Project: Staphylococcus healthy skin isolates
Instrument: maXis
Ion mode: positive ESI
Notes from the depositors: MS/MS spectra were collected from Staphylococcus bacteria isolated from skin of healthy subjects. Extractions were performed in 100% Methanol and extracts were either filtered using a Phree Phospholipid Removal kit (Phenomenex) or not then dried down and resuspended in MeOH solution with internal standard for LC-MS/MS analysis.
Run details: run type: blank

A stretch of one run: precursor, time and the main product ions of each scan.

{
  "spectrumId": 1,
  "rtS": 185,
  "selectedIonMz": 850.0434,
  "ms2": [[219.114,5],[276.970,5],[299.922,7],[339.938,5],[359.950,5],[403.952,5],[451.953,5],[543.959,7],[563.980,5],[655.975,6],[675.970,12],[807.998,100],[808.993,19],[850.048,40]]
}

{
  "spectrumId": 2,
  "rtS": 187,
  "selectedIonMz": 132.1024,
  "ms2": [[86.096,5],[90.908,13],[96.090,19],[132.106,100]]
}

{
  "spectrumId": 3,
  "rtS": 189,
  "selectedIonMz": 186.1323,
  "ms2": [[93.033,34],[95.084,28],[126.042,29],[127.069,48],[144.951,24],[145.101,25],[146.816,15],[155.031,32],[158.142,35],[163.116,100],[165.132,30],[169.080,45],[170.092,39],[181.952,21]]
}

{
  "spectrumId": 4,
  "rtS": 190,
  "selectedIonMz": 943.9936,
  "ms2": [[178.085,22],[219.115,19],[244.089,13],[251.076,21],[306.780,22],[339.158,25],[370.155,20],[478.157,15],[520.711,15],[544.111,18],[692.079,16],[713.076,19],[857.991,17],[943.995,100]]
}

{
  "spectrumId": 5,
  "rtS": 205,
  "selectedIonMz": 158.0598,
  "ms2": [[110.031,5],[130.067,12],[140.077,8],[158.059,100]]
}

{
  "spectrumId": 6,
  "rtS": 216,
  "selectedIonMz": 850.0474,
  "ms2": [[228.916,4],[245.943,5],[267.009,6],[281.153,4],[299.925,8],[317.936,5],[328.967,5],[359.948,4],[523.959,7],[675.966,10],[807.910,20],[808.004,100],[809.009,26],[850.047,39]]
}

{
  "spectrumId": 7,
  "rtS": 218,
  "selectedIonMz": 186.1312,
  "ms2": [[93.033,13],[99.059,12],[101.853,5],[130.065,11],[154.995,12],[161.973,22],[163.117,100],[164.118,11],[181.124,33],[186.130,45]]
}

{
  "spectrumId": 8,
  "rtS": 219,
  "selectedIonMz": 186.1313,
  "ms2": [[87.105,19],[128.102,15],[145.101,22],[162.015,10],[163.117,38],[164.116,16],[181.110,13],[181.125,22],[186.131,100]]
}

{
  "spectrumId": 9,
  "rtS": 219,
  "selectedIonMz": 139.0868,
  "ms2": [[94.067,10],[121.075,19],[139.084,100]]
}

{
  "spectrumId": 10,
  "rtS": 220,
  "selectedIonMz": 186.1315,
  "ms2": [[127.087,12],[132.965,8],[135.941,17],[145.099,13],[161.967,14],[163.115,100],[164.111,13],[164.129,15],[180.020,12],[181.080,12],[181.119,17],[182.120,4],[186.131,66]]
}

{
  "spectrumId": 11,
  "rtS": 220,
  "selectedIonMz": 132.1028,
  "ms2": [[86.096,33],[121.032,47],[132.104,100]]
}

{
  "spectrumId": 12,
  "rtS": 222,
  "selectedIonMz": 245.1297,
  "ms2": [[120.080,13],[211.053,18],[245.132,100]]
}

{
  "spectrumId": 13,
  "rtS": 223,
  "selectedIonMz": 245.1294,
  "ms2": [[185.132,20],[211.161,17],[245.132,100]]
}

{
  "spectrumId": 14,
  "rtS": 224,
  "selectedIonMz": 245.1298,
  "ms2": [[120.080,12],[181.070,12],[202.113,12],[226.220,13],[245.130,100]]
}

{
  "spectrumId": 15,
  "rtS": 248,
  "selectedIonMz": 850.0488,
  "ms2": [[298.882,5],[318.881,8],[359.934,5],[451.964,5],[543.972,4],[563.969,5],[675.970,10],[676.992,5],[695.992,6],[807.849,7],[807.996,100],[808.983,13],[810.004,7],[850.047,55]]
}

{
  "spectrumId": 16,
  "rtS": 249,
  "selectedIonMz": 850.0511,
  "ms2": [[227.918,6],[240.973,5],[245.936,6],[248.919,4],[380.938,5],[543.966,4],[675.888,5],[675.932,8],[675.987,18],[807.905,6],[808.005,100],[808.982,9],[809.019,11],[850.051,29]]
}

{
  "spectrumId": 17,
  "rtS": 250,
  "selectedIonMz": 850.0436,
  "ms2": [[228.917,7],[245.938,5],[299.923,9],[319.940,13],[359.949,9],[431.935,6],[451.959,10],[543.970,10],[675.977,5],[675.995,8],[808.007,100],[809.001,12],[810.018,6],[850.051,57]]
}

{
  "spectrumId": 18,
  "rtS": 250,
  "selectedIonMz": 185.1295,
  "ms2": [[101.946,42],[125.055,64],[139.109,46],[145.106,53],[163.117,100],[168.141,44],[169.055,72],[179.107,55],[180.012,16],[181.125,27],[181.967,40]]
}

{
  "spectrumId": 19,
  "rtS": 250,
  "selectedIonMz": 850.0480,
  "ms2": [[216.953,8],[248.909,5],[338.033,5],[347.982,5],[431.923,4],[471.968,6],[583.969,5],[655.968,6],[675.977,8],[695.985,5],[807.887,6],[807.997,100],[808.989,14],[850.047,43]]
}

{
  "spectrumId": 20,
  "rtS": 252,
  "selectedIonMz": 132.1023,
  "ms2": [[86.081,16],[86.099,68],[124.847,11],[132.105,100]]
}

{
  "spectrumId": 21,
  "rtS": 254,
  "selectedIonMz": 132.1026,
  "ms2": [[86.099,34],[115.072,4],[132.100,100]]
}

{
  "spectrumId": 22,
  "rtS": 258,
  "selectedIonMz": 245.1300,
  "ms2": [[120.080,15],[186.088,11],[187.098,13],[187.125,18],[188.125,15],[223.039,20],[226.177,19],[245.134,100]]
}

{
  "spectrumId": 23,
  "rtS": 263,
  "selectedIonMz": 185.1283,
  "ms2": [[112.114,26],[143.064,12],[145.081,10],[145.107,17],[163.097,16],[163.114,28],[165.112,5],[165.136,14],[181.118,22],[185.125,100]]
}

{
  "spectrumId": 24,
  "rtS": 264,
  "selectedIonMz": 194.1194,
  "ms2": [[193.089,32],[193.990,38],[194.116,100]]
}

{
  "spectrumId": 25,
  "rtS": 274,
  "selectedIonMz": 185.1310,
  "ms2": [[84.960,25],[92.937,65],[140.090,79],[143.957,28],[160.977,27],[162.015,54],[163.116,100],[179.114,83]]
}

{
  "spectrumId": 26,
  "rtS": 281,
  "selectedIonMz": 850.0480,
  "ms2": [[209.124,7],[221.955,7],[288.007,10],[307.186,7],[543.951,10],[563.960,8],[583.986,7],[675.946,12],[675.993,12],[807.924,20],[808.005,100],[809.023,17],[810.010,7],[850.044,36]]
}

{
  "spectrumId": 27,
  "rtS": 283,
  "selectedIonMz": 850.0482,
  "ms2": [[236.965,7],[299.920,5],[302.116,7],[329.934,8],[451.948,9],[474.929,5],[523.974,5],[543.816,5],[548.938,5],[563.963,12],[675.984,18],[808.000,100],[808.984,7],[850.049,53]]
}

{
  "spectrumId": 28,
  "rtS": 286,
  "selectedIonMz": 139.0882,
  "ms2": [[109.079,9],[120.047,13],[121.070,17],[139.085,100]]
}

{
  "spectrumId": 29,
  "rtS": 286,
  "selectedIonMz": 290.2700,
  "ms2": [[88.075,14],[175.068,4],[242.250,28],[243.235,11],[254.048,11],[271.148,8],[272.238,10],[290.271,100]]
}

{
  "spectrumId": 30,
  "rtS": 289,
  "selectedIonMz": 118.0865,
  "ms2": [[90.185,12],[90.363,3],[118.087,100]]
}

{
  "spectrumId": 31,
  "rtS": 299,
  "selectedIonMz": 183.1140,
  "ms2": [[89.935,9],[125.961,15],[156.133,11],[159.965,48],[177.982,10],[183.115,100]]
}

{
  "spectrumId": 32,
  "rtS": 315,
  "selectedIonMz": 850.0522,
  "ms2": [[246.926,8],[248.926,11],[292.837,10],[319.911,12],[320.915,12],[416.212,9],[437.192,51],[543.942,10],[583.956,13],[584.961,8],[675.954,9],[807.998,100],[809.003,48],[810.018,10]]
}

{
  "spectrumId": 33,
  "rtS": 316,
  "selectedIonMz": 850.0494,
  "ms2": [[119.082,7],[212.917,7],[232.916,7],[243.941,6],[258.962,7],[437.106,8],[437.194,14],[543.960,7],[563.988,6],[608.131,7],[675.981,11],[807.843,8],[807.996,100],[809.007,30]]
}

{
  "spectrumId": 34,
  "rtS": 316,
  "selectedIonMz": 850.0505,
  "ms2": [[138.831,10],[217.967,8],[228.914,8],[415.199,8],[443.737,7],[493.967,7],[675.975,11],[804.083,8],[807.868,8],[808.006,100],[808.865,10],[809.004,19],[828.192,8],[850.054,49]]
}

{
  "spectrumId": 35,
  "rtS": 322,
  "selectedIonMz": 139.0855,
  "ms2": [[110.057,15],[120.040,5],[139.088,100]]
}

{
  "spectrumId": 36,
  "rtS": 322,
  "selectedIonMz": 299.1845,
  "ms2": [[197.135,11],[254.188,14],[257.117,4],[257.251,19],[257.880,6],[264.095,10],[279.209,15],[283.255,9],[296.007,8],[299.186,100]]
}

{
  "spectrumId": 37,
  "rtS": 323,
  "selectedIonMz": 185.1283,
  "ms2": [[111.119,18],[185.129,100]]
}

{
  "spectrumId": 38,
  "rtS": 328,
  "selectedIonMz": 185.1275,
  "ms2": [[95.080,18],[111.096,7],[177.866,19],[185.129,100]]
}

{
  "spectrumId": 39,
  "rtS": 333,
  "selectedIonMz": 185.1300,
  "ms2": [[127.099,26],[150.133,29],[185.127,100]]
}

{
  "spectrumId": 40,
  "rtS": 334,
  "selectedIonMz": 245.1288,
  "ms2": [[99.050,75],[120.080,100],[226.187,98]]
}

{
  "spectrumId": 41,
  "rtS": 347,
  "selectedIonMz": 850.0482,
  "ms2": [[175.980,11],[248.820,13],[248.922,19],[411.962,13],[460.990,11],[563.975,13],[675.909,13],[675.990,22],[807.818,11],[807.909,29],[807.999,72],[808.977,17],[809.020,22],[850.047,100]]
}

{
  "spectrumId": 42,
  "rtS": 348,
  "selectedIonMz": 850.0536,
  "ms2": [[166.032,10],[236.965,9],[298.912,9],[337.948,10],[391.934,9],[543.962,15],[563.967,12],[599.933,12],[675.954,9],[676.008,19],[807.894,15],[808.007,100],[809.006,33],[850.042,48]]
}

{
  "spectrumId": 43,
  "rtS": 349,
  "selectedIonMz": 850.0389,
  "ms2": [[165.936,5],[220.964,5],[226.129,5],[265.031,5],[282.119,6],[306.981,6],[319.946,13],[431.938,9],[432.952,6],[655.995,6],[676.002,10],[698.009,5],[807.998,100],[809.021,18]]
}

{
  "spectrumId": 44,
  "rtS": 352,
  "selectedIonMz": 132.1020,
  "ms2": [[86.096,84],[132.103,100]]
}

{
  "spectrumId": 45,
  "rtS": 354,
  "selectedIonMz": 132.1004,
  "ms2": [[86.094,14],[87.104,100],[113.958,58]]
}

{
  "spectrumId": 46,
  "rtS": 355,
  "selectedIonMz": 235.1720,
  "ms2": [[179.104,33],[180.107,10],[191.108,3],[211.009,11],[214.020,17],[235.169,100]]
}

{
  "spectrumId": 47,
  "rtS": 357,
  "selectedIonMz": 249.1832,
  "ms2": [[124.090,27],[161.136,6],[194.127,13],[232.055,10],[240.799,6],[249.180,100]]
}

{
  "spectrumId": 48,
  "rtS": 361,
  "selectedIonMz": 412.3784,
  "ms2": [[119.087,90],[176.146,22],[220.839,92],[255.216,43],[255.233,57],[256.228,58],[272.262,46],[312.293,100],[314.203,49],[343.188,66],[358.991,49],[360.960,58],[397.163,63],[410.306,45]]
}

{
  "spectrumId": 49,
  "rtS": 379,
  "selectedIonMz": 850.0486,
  "ms2": [[287.979,7],[308.926,6],[319.935,5],[320.916,6],[411.959,9],[479.266,6],[543.948,5],[563.955,7],[675.982,6],[807.896,6],[807.998,100],[809.034,21],[809.964,6],[850.049,43]]
}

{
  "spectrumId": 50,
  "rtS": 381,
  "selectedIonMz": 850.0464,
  "ms2": [[233.885,9],[244.998,8],[248.913,8],[340.933,9],[342.916,8],[471.967,8],[518.861,7],[635.970,10],[655.870,8],[676.003,19],[807.893,10],[808.002,100],[809.019,16],[850.050,45]]
}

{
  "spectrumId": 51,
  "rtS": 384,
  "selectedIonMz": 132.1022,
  "ms2": [[86.092,49],[132.102,100]]
}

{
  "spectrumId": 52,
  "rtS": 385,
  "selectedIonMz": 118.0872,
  "ms2": [[118.087,100],[118.509,3]]
}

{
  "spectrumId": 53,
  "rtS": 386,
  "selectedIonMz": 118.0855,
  "ms2": [[117.053,10],[117.947,16],[118.088,100],[118.280,3]]
}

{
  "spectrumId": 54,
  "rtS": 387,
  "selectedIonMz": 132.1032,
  "ms2": [[86.098,100],[87.097,66],[92.902,86]]
}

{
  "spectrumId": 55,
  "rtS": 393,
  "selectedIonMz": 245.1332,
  "ms2": [[181.100,100]]
}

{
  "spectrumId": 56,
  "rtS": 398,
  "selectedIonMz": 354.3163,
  "ms2": [[126.139,50],[142.954,37],[231.134,27],[253.099,35],[259.101,22],[289.089,30],[313.293,69],[319.141,11],[331.284,39],[331.312,100],[332.159,36],[332.252,20],[332.304,42],[333.300,46]]
}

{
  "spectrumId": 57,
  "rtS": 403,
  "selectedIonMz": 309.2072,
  "ms2": [[139.039,4],[168.023,11],[228.983,7],[277.015,4],[293.187,10],[309.203,100]]
}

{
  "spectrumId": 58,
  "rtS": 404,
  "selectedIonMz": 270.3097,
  "ms2": [[82.946,60],[176.056,21],[211.148,100],[240.232,64],[254.230,53]]
}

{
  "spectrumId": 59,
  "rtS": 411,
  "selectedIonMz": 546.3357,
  "ms2": [[262.982,3],[263.047,38],[264.051,6],[265.051,3],[319.111,40],[320.113,9],[375.175,84],[376.172,19],[431.234,41],[432.238,9],[487.189,4],[487.296,100],[488.299,39],[489.311,3]]
}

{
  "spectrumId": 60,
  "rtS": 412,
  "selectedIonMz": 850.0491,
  "ms2": [[194.855,12],[245.051,11],[245.947,10],[258.100,10],[269.934,9],[319.942,12],[375.163,9],[434.951,13],[509.289,10],[510.307,9],[675.989,10],[807.932,23],[808.001,100],[850.042,35]]
}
